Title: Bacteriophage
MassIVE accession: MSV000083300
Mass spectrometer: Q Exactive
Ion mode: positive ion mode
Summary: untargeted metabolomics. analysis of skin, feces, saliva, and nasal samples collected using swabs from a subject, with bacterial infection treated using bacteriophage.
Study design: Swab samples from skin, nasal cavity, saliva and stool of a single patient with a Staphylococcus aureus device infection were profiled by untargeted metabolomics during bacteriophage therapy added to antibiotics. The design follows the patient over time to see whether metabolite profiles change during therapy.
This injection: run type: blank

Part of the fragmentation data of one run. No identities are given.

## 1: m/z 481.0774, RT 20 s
strong (>30%): 198.9858 301.0127 319.0191
medium (5-30%): 180.9749 216.9969 228.9972 240.9968 259.0053
weak (<5%): 203.0395 282.9966

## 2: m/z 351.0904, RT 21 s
strong (>30%): 158.1542 171.0629 351.0887
medium (5-30%): 170.9965 189.0071 203.0533 207.0179 231.0177

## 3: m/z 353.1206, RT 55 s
strong (>30%): 353.1210
medium (5-30%): 304.9747

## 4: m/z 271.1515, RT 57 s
strong (>30%): 271.1519
medium (5-30%): 243.0540
weak (<5%): 75.9731 120.0814 225.0452

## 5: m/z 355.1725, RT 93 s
strong (>30%): 355.1730
medium (5-30%): 110.0537
weak (<5%): 249.2233

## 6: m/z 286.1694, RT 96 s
strong (>30%): 286.1711
medium (5-30%): 104.1070 244.9742 254.0885 268.1594
weak (<5%): 186.0800 281.7681

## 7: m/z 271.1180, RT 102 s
strong (>30%): 271.1183
medium (5-30%): 84.9599 102.9706 228.1127 237.0724 243.0176 261.0289
weak (<5%): 99.0440

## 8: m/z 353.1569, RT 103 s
strong (>30%): 353.1573
medium (5-30%): 79.9687 106.0087 265.3240

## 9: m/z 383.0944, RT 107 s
strong (>30%): 383.0910
medium (5-30%): 50.9367

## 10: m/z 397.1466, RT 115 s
strong (>30%): 397.1429
medium (5-30%): 223.0256 234.0862 235.0943
weak (<5%): 206.2310

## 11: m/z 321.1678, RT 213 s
strong (>30%): 321.1675
medium (5-30%): 109.0650 303.1589 303.1952
weak (<5%): 71.0495 81.0703 95.0493 99.0444 107.0855 123.0806 127.1116 135.0806 149.0961 153.0913 161.0960 163.1112 175.1113 285.1481

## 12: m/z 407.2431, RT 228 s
strong (>30%): 407.2411
medium (5-30%): 71.0495 81.0701 93.0697 95.0856 97.0649 97.1013 99.0442 107.0493 107.0854 109.0648 121.0647 125.0966 149.0960 163.1118 165.0897 173.0962 265.1411

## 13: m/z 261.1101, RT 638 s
strong (>30%): 261.1092
medium (5-30%): 84.9598 108.8483 237.9084
